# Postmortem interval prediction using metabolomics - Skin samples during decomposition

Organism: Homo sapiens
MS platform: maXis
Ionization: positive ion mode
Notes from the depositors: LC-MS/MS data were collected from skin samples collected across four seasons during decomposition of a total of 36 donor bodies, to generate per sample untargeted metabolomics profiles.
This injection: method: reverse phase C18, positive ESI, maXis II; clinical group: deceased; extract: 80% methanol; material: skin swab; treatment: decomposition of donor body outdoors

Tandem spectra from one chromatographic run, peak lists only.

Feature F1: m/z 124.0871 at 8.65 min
* 124.0879  100
* 124.0624  14
* 123.0818  4
* 124.0363  4

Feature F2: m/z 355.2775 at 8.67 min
* 355.2825  100
* 222.0511  35
* 310.2955  17
* 157.1326  14
* 125.1141  14
* 257.1634  14
* 183.1431  12
* 353.3323  12
* 213.1569  11
* 277.2133  10

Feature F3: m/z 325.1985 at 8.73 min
* 325.1994  100
* 323.2839  22
* 323.1797  6
* 95.0841  5
* 211.1292  4
* 219.1205  4
* 306.2467  4
* 139.0914  4
* 247.1687  4
* 214.0077  3

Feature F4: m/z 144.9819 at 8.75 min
* 144.9785  100
* 121.9650  81
* 131.9611  5

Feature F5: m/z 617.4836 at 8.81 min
* 617.4838  100
* 335.2224  65
* 333.2004  36
* 615.4986  32
* 277.2092  27
* 324.2669  22
* 337.2818  21
* 310.2711  20
* 195.0855  19
* 320.2152  19

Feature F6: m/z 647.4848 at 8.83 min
* 647.4845  100
* 645.4895  15
* 645.4449  9
* 275.2023  8
* 613.5071  7
* 532.3661  7
* 340.2910  7
* 331.1992  7
* 391.2339  7
* 335.1853  6

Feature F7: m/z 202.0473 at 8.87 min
* 202.0490  100
* 185.1138  11
* 181.0372  5

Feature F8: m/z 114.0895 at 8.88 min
* 114.0923  100
* 114.1325  21
* 114.0732  17

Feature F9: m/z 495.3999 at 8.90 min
* 213.1477  100
* 493.3894  28
* 323.2904  25
* 324.2912  17
* 321.2610  14
* 297.2770  9
* 323.2454  8
* 214.1496  8
* 199.1125  8
* 225.1819  6

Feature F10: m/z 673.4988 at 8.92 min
* 673.4959  100
* 671.4863  18
* 335.2221  10
* 199.1283  9
* 391.2367  8
* 261.1082  8
* 380.3000  6
* 313.2596  6
* 339.2919  6
* 671.3640  5

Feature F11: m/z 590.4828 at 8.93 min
* 308.2114  100
* 290.2136  87
* 275.1940  52
* 217.1645  43
* 267.1264  39
* 533.4445  39
* 189.0963  38
* 217.1953  38
* 587.4299  38
* 588.4733  38

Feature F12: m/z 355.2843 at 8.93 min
* 337.2701  100
* 353.2974  96
* 250.2216  63
* 339.2774  63
* 283.1727  28
* 353.3560  24

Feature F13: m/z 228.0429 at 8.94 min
* 228.0455  100
* 109.0949  6
* 191.1400  6
* 209.1399  5
* 184.1599  4

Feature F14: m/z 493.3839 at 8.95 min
* 493.3777  100
* 213.1481  60
* 321.2640  37
* 491.3752  33
* 149.1311  19
* 322.2839  19
* 179.1870  18
* 237.1418  18
* 95.0894  16
* 269.2291  16

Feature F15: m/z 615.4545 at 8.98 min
* 285.2398  100
* 547.4516  69
* 335.2529  67
* 323.2558  62
* 257.1892  57
* 313.2764  55
* 333.2038  53
* 323.3029  52
* 341.2723  47
* 265.1621  45

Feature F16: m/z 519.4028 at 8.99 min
* 517.3805  100
* 277.2226  91
* 323.2880  82
* 241.2223  66
* 237.1377  61
* 238.1805  60
* 280.2624  60
* 311.2980  60
* 294.2127  57
* 257.1999  55

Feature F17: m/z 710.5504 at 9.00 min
* 365.1365  100
* 396.3180  93
* 397.3056  90
* 366.1385  69
* 284.2189  62
* 710.5568  56
* 169.1118  55
* 296.2236  54
* 155.1148  45
* 212.1920  44

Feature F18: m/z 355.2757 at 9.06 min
* 355.2810  100
* 125.1241  15
* 231.2018  15
* 154.1132  13
* 189.1261  12
* 162.1335  11
* 230.1844  11
* 207.1459  5
* 159.0934  4
* 316.8272  4

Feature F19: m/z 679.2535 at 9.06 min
* 365.1359  100
* 337.1008  40
* 366.1293  23
* 677.5200  23
* 677.4735  20
* 109.1066  10
* 392.2655  10
* 143.0733  9
* 675.4684  9
* 97.1039  9

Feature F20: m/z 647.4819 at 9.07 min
* 647.4772  100
* 645.4656  67
* 337.0925  39
* 337.0573  27
* 517.3528  24
* 369.2135  20
* 249.1895  18
* 645.4117  17
* 367.2447  15
* 190.1190  14

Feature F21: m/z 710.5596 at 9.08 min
* 396.3073  100
* 365.1377  77
* 284.2163  46
* 366.1411  40
* 396.2711  30
* 397.3115  27
* 323.2866  23
* 365.0832  22
* 224.1561  21
* 264.1808  20

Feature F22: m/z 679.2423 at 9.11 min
* 365.1342  100
* 337.1043  38
* 366.1373  27
* 677.5253  19
* 338.0864  11
* 323.2897  9
* 365.0856  8
* 397.2249  8
* 645.4478  7
* 354.2746  6

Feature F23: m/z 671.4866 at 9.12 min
* 671.4835  100
* 341.3042  35
* 323.2812  32
* 277.2230  29
* 654.4778  25
* 395.7117  25
* 275.1134  23
* 333.1759  22
* 619.5217  19
* 320.2384  18

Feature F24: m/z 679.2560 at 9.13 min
* 365.1365  100
* 337.1029  80
* 366.1332  32
* 677.5186  24
* 338.1007  14
* 367.1447  13
* 337.0487  11
* 168.0986  10
* 97.0966  9
* 338.0663  9

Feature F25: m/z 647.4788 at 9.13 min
* 559.4045  100
* 337.0986  80
* 560.3945  70
* 629.4788  59
* 333.2372  57
* 645.4606  56
* 261.2197  29
* 335.2211  27
* 291.1930  26
* 615.4981  26

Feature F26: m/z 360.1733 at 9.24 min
* 163.0748  100
* 164.0792  12
* 279.0726  12
* 305.2003  10
* 273.1631  8
* 170.1188  3

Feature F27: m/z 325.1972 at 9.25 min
* 325.1991  100
* 201.1286  11
* 306.2137  7
* 323.2885  7
* 247.2547  7
* 280.2173  7
* 308.2123  7
* 190.1010  6
* 156.9914  6
* 307.2681  6

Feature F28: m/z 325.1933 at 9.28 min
* 323.2905  100
* 280.8977  86
* 112.0726  74
* 213.0495  65
* 99.0784  54
* 227.1280  52
* 211.0968  50
* 194.0663  49
* 310.3098  47
* 323.1461  41

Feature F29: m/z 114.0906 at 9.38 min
* 114.0905  100
* 114.0377  19
* 113.0733  17

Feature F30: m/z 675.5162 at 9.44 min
* 675.5115  100
* 365.1360  54
* 337.0981  21
* 673.5055  20
* 529.3779  15
* 545.3752  15
* 673.4371  14
* 545.3501  13
* 562.4156  8
* 366.1293  7

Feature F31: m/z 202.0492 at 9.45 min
* 202.0522  100
* 86.1414  4

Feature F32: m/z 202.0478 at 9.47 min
* 202.0493  100
* 188.6327  5

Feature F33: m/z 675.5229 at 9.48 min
* 365.1347  100
* 337.0994  87
* 673.4782  32
* 545.3953  24
* 109.1045  19
* 341.2864  17
* 643.5029  17
* 673.3480  16
* 125.0740  16
* 673.5459  16

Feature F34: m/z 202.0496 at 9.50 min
* 202.0476  100
* 174.0237  16

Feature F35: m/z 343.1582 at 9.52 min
* 163.0762  100
* 105.0309  22
* 165.0866  19
* 341.2599  15
* 341.1307  14
* 164.0685  14
* 156.8255  7
* 313.0478  6

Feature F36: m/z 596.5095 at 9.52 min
* 297.2314  100
* 279.2302  78
* 183.1325  51
* 313.2862  46
* 337.2800  41
* 298.2381  37
* 295.2162  35
* 523.3600  27
* 367.2839  23
* 159.1388  22

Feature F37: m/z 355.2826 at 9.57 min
* 222.0516  100
* 245.0016  64
* 247.2413  61
* 214.0793  56
* 339.2452  56
* 353.2707  53
* 311.1885  47
* 179.1515  44
* 256.1612  36
* 261.0912  36

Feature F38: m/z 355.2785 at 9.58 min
* 355.2831  100
* 93.0715  10
* 259.0001  8
* 271.1938  8
* 330.1327  7
* 222.0273  6
* 222.0504  6
* 353.0786  6
* 353.1765  6
* 210.0538  5

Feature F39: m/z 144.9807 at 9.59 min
* 144.9843  100
* 121.9683  89
* 122.9872  16
* 123.9500  11

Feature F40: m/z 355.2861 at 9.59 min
* 223.0582  100
* 241.0587  43
* 353.2417  43
* 285.0338  42
* 353.2796  34

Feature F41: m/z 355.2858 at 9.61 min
* 169.1239  100
* 229.1045  95
* 320.2263  91
* 353.3524  76
* 139.0737  72
* 222.0358  69
* 353.2357  60
* 297.2706  52
* 164.1057  24
* 306.3754  24

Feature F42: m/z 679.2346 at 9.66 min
* 365.1360  100
* 337.1004  49
* 366.1414  23
* 338.1065  18
* 337.0483  9
* 677.5339  7
* 366.0678  6
* 367.1345  5
* 100.1154  4
* 243.0981  4

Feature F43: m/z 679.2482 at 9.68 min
* 365.1326  100
* 337.1049  42
* 366.1330  19
* 338.1081  18
* 367.1347  11
* 677.5044  7
* 677.5898  5
* 181.1106  5
* 155.1045  5
* 663.3989  4

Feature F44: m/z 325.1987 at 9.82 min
* 325.1991  100
* 177.1231  9
* 285.0753  9
* 279.9240  7
* 254.2470  6
* 255.0547  6
* 309.1571  6
* 323.1980  6
* 322.1317  6
* 269.1328  5

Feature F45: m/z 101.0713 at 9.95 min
* 101.0705  100
* 79.0205  15

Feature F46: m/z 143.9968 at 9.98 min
* 121.9661  100
* 132.9662  76
* 133.9657  45
* 117.9731  42
* 116.9729  40
* 98.9587  31
* 103.9918  25
* 98.9699  24
* 122.0184  22
* 119.9487  22
